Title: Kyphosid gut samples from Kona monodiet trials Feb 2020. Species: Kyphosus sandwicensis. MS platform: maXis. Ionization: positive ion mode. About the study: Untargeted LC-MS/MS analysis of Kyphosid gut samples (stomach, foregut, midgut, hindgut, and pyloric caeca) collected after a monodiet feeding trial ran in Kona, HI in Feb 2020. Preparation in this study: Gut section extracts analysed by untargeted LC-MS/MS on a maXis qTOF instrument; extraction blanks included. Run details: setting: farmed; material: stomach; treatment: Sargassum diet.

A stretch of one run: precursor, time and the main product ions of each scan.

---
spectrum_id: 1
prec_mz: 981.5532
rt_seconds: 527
mz: [347.0974, 517.2786, 679.3318, 680.3362, 681.3360, 705.3491, 706.3491, 819.5041, 820.5070, 981.5552]
rel: [1, 1, 8, 2, 1, 3, 1, 1, 1, 100]

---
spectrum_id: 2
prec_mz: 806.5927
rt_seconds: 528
mz: [144.1037, 184.0747, 502.3532, 504.3692, 520.3608, 522.3822, 804.5850, 806.5922]
rel: [1, 1, 2, 1, 2, 2, 1, 100]

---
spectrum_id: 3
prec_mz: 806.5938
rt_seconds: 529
mz: [144.1012, 184.0726, 200.1282, 200.9505, 502.3546, 504.3684, 520.3674, 522.3791, 523.3832, 631.1996, 645.4988, 804.5824, 806.5933]
rel: [1, 1, 1, 1, 2, 2, 1, 1, 1, 1, 1, 1, 100]

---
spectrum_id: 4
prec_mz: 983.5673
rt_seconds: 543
mz: [519.2910, 651.4960, 677.5078, 679.3282, 681.3455, 682.3488, 683.3544, 695.4958, 705.3488, 706.3441, 727.5344, 780.5717, 812.6296, 821.5175, 981.5550, 983.5696]
rel: [1, 1, 1, 1, 10, 3, 1, 1, 2, 1, 1, 1, 1, 1, 4, 100]

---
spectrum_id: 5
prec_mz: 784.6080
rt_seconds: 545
mz: [184.0744, 480.3667, 496.3706, 498.3820, 504.3626, 522.3772, 677.5093, 678.5140, 781.5829, 782.5916, 784.6083]
rel: [1, 1, 1, 1, 1, 2, 1, 3, 1, 29, 100]

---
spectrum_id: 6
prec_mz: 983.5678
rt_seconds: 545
mz: [679.3300, 680.3323, 681.3456, 707.3604, 708.3678, 821.5165, 822.5207, 981.5582, 983.5706]
rel: [6, 2, 2, 2, 1, 1, 1, 1, 100]

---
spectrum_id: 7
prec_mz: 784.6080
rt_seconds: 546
mz: [144.1024, 184.0737, 480.3733, 498.3814, 504.3692, 522.3802, 523.3818, 678.5144, 782.5928, 784.6086]
rel: [1, 1, 1, 1, 1, 2, 1, 1, 11, 100]

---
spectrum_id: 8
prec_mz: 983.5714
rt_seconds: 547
mz: [517.2758, 679.3309, 680.3353, 681.3380, 705.3503, 707.3585, 708.3662, 821.5285, 981.5572, 983.5704]
rel: [1, 6, 2, 1, 1, 2, 1, 1, 1, 100]

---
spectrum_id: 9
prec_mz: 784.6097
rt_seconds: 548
mz: [100.1122, 144.1008, 480.3714, 498.3798, 504.3671, 522.3815, 523.3817, 678.5143, 782.5934, 784.6087]
rel: [1, 1, 1, 1, 1, 2, 1, 1, 6, 100]

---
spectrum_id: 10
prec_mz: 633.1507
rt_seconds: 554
mz: [184.8878, 633.1489]
rel: [5, 100]

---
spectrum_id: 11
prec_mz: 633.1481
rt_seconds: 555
mz: [147.1181, 357.0741, 631.4556, 633.1493]
rel: [2, 2, 3, 100]

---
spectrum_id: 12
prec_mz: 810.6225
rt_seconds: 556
mz: [184.0733, 504.3698, 522.3807, 808.6083, 810.6231]
rel: [3, 3, 5, 95, 100]

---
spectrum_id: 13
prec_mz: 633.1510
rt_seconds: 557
mz: [163.0606, 184.8903, 633.1508]
rel: [3, 4, 100]

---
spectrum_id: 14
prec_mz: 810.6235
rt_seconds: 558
mz: [184.0737, 504.3696, 522.3798, 808.6084, 810.6231]
rel: [2, 3, 4, 83, 100]

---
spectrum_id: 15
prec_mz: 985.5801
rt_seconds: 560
mz: [653.5005, 679.3304, 681.3465, 682.3555, 683.3529, 707.3633, 708.3641, 819.5018, 823.5380, 982.5782, 983.5784, 985.5862]
rel: [1, 1, 5, 2, 1, 3, 1, 1, 1, 1, 5, 100]

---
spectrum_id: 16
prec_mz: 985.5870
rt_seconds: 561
mz: [347.0992, 681.3441, 682.3473, 683.3529, 707.3623, 708.3679, 819.4993, 820.5071, 823.5292, 983.5735, 985.5845]
rel: [1, 7, 2, 1, 3, 1, 2, 1, 1, 2, 100]

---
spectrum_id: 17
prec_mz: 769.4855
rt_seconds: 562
mz: [184.8909, 517.2731, 518.2802, 767.5283, 769.4838]
rel: [5, 11, 8, 7, 100]

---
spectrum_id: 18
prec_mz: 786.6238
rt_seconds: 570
mz: [482.3864, 504.3689, 522.3800, 679.5275, 680.5311, 681.5329, 783.5950, 784.6082, 786.6237]
rel: [1, 1, 3, 1, 4, 1, 1, 38, 100]

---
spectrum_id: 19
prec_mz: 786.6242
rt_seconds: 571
mz: [100.1119, 482.3839, 504.3701, 522.3798, 523.3837, 679.5266, 680.5311, 681.5336, 783.5034, 783.5916, 784.6083, 786.6237]
rel: [1, 1, 1, 2, 1, 1, 4, 1, 1, 1, 33, 100]

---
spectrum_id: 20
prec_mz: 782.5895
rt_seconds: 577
mz: [100.1128, 105.0699, 119.0870, 131.0854, 133.1004, 144.1035, 161.1332, 201.1630, 203.1814, 359.2585, 361.2744, 480.3651, 482.3857, 498.3782, 500.3938, 504.3665, 505.3734, 522.3812, 523.3832, 645.4888, 646.4924, 677.5135, 679.5269, 680.5314, 681.5335, 723.5172, 724.5204, 782.5912]
rel: [4, 4, 5, 4, 4, 8, 5, 4, 6, 14, 13, 6, 11, 6, 5, 11, 4, 22, 6, 60, 20, 6, 100, 53, 13, 9, 4, 23]

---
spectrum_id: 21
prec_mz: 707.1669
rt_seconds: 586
mz: [100.1119, 144.1038, 223.0640, 236.1531, 351.2918, 355.0674, 357.0720, 360.0285, 371.1027, 373.1000, 428.3367, 446.3513, 454.3530, 456.3669, 472.3639, 474.3834, 475.3867, 482.3940, 500.3885, 704.5442, 707.1686]
rel: [1, 2, 2, 1, 2, 2, 2, 1, 2, 1, 4, 5, 3, 3, 2, 6, 1, 1, 3, 2, 100]

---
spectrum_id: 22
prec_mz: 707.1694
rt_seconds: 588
mz: [100.1121, 144.1030, 184.0742, 357.0682, 446.3492, 454.3548, 456.3640, 457.3770, 472.3661, 474.3800, 705.3864, 705.5042, 707.1691]
rel: [3, 3, 4, 3, 10, 6, 9, 4, 9, 14, 3, 3, 100]

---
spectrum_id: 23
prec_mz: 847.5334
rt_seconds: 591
mz: [121.1003, 127.0383, 184.0736, 203.1792, 241.0765, 243.0824, 284.8169, 361.2738, 543.2943, 544.2966, 545.3101, 546.3152, 547.3095, 667.6398, 679.5319, 684.6465, 847.5319]
rel: [1, 1, 1, 1, 1, 1, 1, 1, 10, 3, 12, 4, 1, 1, 1, 1, 100]

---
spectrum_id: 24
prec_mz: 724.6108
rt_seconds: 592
mz: [190.9019, 285.2431, 685.4371, 721.4838, 722.4854, 722.5942, 724.6093]
rel: [4, 8, 6, 9, 6, 27, 100]

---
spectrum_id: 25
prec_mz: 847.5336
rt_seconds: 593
mz: [97.0281, 184.0739, 342.7737, 344.7695, 352.8028, 359.2592, 361.2806, 523.3331, 543.2932, 544.2989, 545.3104, 546.3109, 547.3149, 679.5245, 681.5323, 684.6534, 685.4839, 847.5329]
rel: [1, 1, 1, 1, 1, 1, 1, 1, 12, 5, 16, 5, 1, 1, 1, 1, 1, 100]

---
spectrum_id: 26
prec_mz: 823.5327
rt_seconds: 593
mz: [119.0866, 145.1048, 184.0728, 284.8127, 335.2601, 359.2511, 361.2757, 517.2780, 518.2794, 519.2955, 520.2935, 545.3135, 546.3096, 655.5262, 656.5245, 821.5157, 823.5342]
rel: [1, 1, 2, 2, 1, 2, 2, 3, 2, 9, 4, 7, 5, 2, 2, 17, 100]

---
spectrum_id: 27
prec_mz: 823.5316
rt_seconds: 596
mz: [185.0398, 203.0526, 335.2583, 497.3114, 517.2803, 518.2797, 519.2946, 520.2994, 521.3029, 522.3093, 543.2868, 545.3107, 546.3140, 547.3165, 821.5182, 823.5327]
rel: [1, 1, 1, 1, 2, 1, 13, 4, 2, 1, 1, 6, 2, 1, 2, 100]

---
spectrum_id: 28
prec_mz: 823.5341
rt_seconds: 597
mz: [203.0527, 335.2602, 497.3141, 519.2931, 520.2961, 521.3087, 522.3119, 543.2920, 545.3087, 546.3133, 821.5117, 823.5329]
rel: [1, 1, 1, 13, 4, 5, 1, 2, 7, 2, 1, 100]

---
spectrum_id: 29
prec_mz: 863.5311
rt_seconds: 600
mz: [190.9015, 199.0225, 335.2560, 361.2773, 383.2573, 515.2987, 531.2913, 532.2950, 559.2897, 560.2902, 561.2967, 592.2701, 593.2762, 594.2729, 687.4980, 688.4982, 729.5034, 860.5265, 863.5283]
rel: [1, 1, 1, 1, 1, 1, 2, 1, 18, 5, 1, 1, 1, 1, 4, 2, 1, 1, 100]

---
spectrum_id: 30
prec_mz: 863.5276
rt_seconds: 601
mz: [190.9020, 284.8144, 335.2610, 383.2496, 384.2549, 442.2659, 471.2693, 497.2919, 515.3053, 531.2900, 532.2992, 533.2581, 559.2896, 560.2930, 561.2919, 593.2714, 594.2753, 687.4988, 688.4987, 729.5092, 860.2141, 863.5289]
rel: [2, 1, 2, 1, 1, 1, 1, 1, 1, 1, 1, 1, 19, 8, 2, 2, 1, 4, 3, 1, 1, 100]

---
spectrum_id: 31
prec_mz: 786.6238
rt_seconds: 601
mz: [144.1017, 200.1270, 284.8191, 311.2591, 480.3688, 482.3850, 504.3697, 522.3784, 523.3992, 679.5206, 680.5336, 681.5408, 682.5492, 783.5989, 784.6098, 786.6254]
rel: [1, 1, 3, 1, 1, 1, 2, 3, 1, 1, 4, 8, 3, 1, 36, 100]

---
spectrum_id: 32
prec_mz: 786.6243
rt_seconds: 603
mz: [164.0081, 284.8147, 500.3979, 504.3710, 522.3798, 523.3848, 645.4866, 679.5308, 680.5264, 681.5408, 682.5475, 683.5508, 783.5980, 784.6085, 786.6241]
rel: [1, 4, 1, 1, 2, 1, 1, 2, 6, 7, 3, 1, 1, 32, 100]

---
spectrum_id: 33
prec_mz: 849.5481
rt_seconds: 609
mz: [347.0966, 523.3236, 545.3093, 546.3134, 547.3181, 679.5258, 849.5490]
rel: [1, 1, 19, 7, 2, 1, 100]

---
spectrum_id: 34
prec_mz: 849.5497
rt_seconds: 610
mz: [91.0381, 185.0445, 203.1836, 361.2776, 523.3304, 545.3101, 546.3121, 547.3177, 687.4979, 849.5503]
rel: [1, 1, 1, 1, 1, 25, 9, 1, 1, 100]

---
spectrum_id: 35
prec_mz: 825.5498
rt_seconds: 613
mz: [184.0742, 284.8186, 361.2778, 521.3085, 655.5301, 823.0458, 823.5294, 825.5508]
rel: [6, 7, 16, 12, 5, 5, 9, 100]

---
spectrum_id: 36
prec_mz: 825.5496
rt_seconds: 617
mz: [91.0378, 337.2702, 521.3116, 522.3152, 523.3168, 545.3110, 546.3118, 655.5349, 657.5483, 825.5474]
rel: [1, 1, 13, 4, 1, 8, 2, 1, 2, 100]

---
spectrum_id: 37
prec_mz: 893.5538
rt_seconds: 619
mz: [539.2417, 540.2457, 541.2479, 583.2325, 614.2495, 615.2568, 616.2633, 893.5543]
rel: [100, 40, 8, 3, 3, 22, 8, 33]

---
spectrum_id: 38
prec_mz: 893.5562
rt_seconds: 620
mz: [539.2427, 540.2457, 541.2487, 583.2322, 614.2502, 615.2578, 616.2614, 893.5544]
rel: [100, 38, 6, 3, 3, 20, 8, 29]

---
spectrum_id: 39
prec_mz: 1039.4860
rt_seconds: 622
mz: [533.2551, 534.2594, 592.2692, 593.2766, 594.2829, 871.5719, 872.5756, 873.5777, 874.5820]
rel: [9, 4, 8, 24, 11, 100, 63, 19, 5]

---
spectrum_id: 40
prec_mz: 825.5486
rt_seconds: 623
mz: [521.3083, 545.3054, 546.3109, 657.5384, 825.5500]
rel: [7, 5, 5, 6, 100]

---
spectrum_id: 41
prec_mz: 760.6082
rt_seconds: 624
mz: [100.1113, 144.1029, 456.3712, 474.3816, 504.3753, 506.3870, 522.3813, 621.4809, 655.5249, 656.5249, 657.5403, 658.5461, 659.5449, 699.5215, 701.5399, 758.5905, 760.6089]
rel: [1, 1, 2, 2, 1, 1, 1, 1, 3, 1, 6, 3, 1, 1, 1, 3, 100]

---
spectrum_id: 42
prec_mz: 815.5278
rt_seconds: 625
mz: [199.0225, 313.2743, 483.2897, 511.2892, 512.2924, 522.3797, 559.2894, 560.2887, 639.4991, 640.5035, 811.6232, 812.6395, 813.6415, 815.5272]
rel: [1, 1, 1, 9, 2, 2, 11, 4, 4, 2, 1, 34, 20, 100]

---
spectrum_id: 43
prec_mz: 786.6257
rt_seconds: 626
mz: [284.8131, 361.2728, 482.3844, 500.3951, 522.3822, 647.4985, 648.4968, 679.5173, 680.5324, 681.5427, 682.5579, 683.5598, 684.5616, 783.1782, 783.6001, 784.6079, 786.6231]
rel: [2, 1, 2, 2, 2, 3, 2, 2, 4, 3, 2, 2, 2, 2, 2, 27, 100]

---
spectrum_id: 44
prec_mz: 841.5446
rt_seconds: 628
mz: [509.3153, 515.2953, 531.2893, 537.3043, 538.3063, 559.2881, 560.2917, 561.2889, 665.5119, 666.5219, 667.5223, 707.5241, 775.5309, 838.5068, 841.5449]
rel: [1, 1, 1, 7, 2, 9, 3, 1, 3, 1, 1, 1, 1, 1, 100]

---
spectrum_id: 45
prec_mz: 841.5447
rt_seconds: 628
mz: [199.0221, 383.2589, 493.3141, 509.3090, 515.3018, 531.2934, 537.3060, 538.3116, 539.3016, 559.2892, 560.2927, 561.3033, 665.5134, 666.5139, 667.5220, 707.5245, 775.5350, 838.5137, 841.5436]
rel: [1, 1, 1, 1, 1, 1, 8, 2, 1, 9, 3, 1, 4, 2, 1, 1, 1, 1, 100]

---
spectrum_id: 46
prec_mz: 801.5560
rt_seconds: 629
mz: [497.3090, 519.2968, 521.3145, 522.3103, 523.3330, 524.3309, 801.5469]
rel: [3, 5, 10, 6, 4, 4, 100]

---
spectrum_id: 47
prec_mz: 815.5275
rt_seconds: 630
mz: [95.0848, 269.2266, 287.2380, 339.2912, 511.2883, 512.2905, 515.3110, 522.3814, 559.2855, 560.2847, 639.4943, 640.5037, 657.5465, 763.5445, 811.6416, 812.6396, 813.4993, 813.5555, 813.6406, 815.5258]
rel: [2, 2, 5, 6, 11, 2, 2, 5, 9, 5, 5, 3, 2, 2, 3, 96, 4, 3, 74, 100]

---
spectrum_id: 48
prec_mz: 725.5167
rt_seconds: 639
mz: [226.9513, 284.8156, 285.2447, 311.2612, 313.2701, 339.2878, 469.2778, 470.2951, 497.3088, 498.3209, 549.4934, 685.4439, 723.3904, 723.4759, 725.5162]
rel: [3, 4, 7, 7, 3, 8, 9, 2, 11, 3, 3, 8, 3, 3, 100]

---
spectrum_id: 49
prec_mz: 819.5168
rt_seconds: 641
mz: [90.9754, 158.9684, 495.2980, 497.3055, 537.2952, 751.5320, 752.5363, 753.5413, 754.5532, 815.6504, 816.6629, 817.5376]
rel: [2, 2, 4, 2, 2, 100, 47, 15, 2, 8, 7, 8]

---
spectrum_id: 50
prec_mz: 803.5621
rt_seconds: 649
mz: [90.9754, 158.9659, 226.9536, 521.3132, 523.3253, 524.3291, 703.5198, 801.5415, 803.5639]
rel: [2, 2, 4, 6, 15, 4, 2, 3, 100]

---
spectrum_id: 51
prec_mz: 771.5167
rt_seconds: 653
mz: [90.9772, 158.9651, 200.9536, 226.9500, 237.1085, 467.2795, 468.2831, 521.3068, 769.7056, 771.5192]
rel: [5, 5, 8, 15, 5, 23, 7, 6, 5, 100]
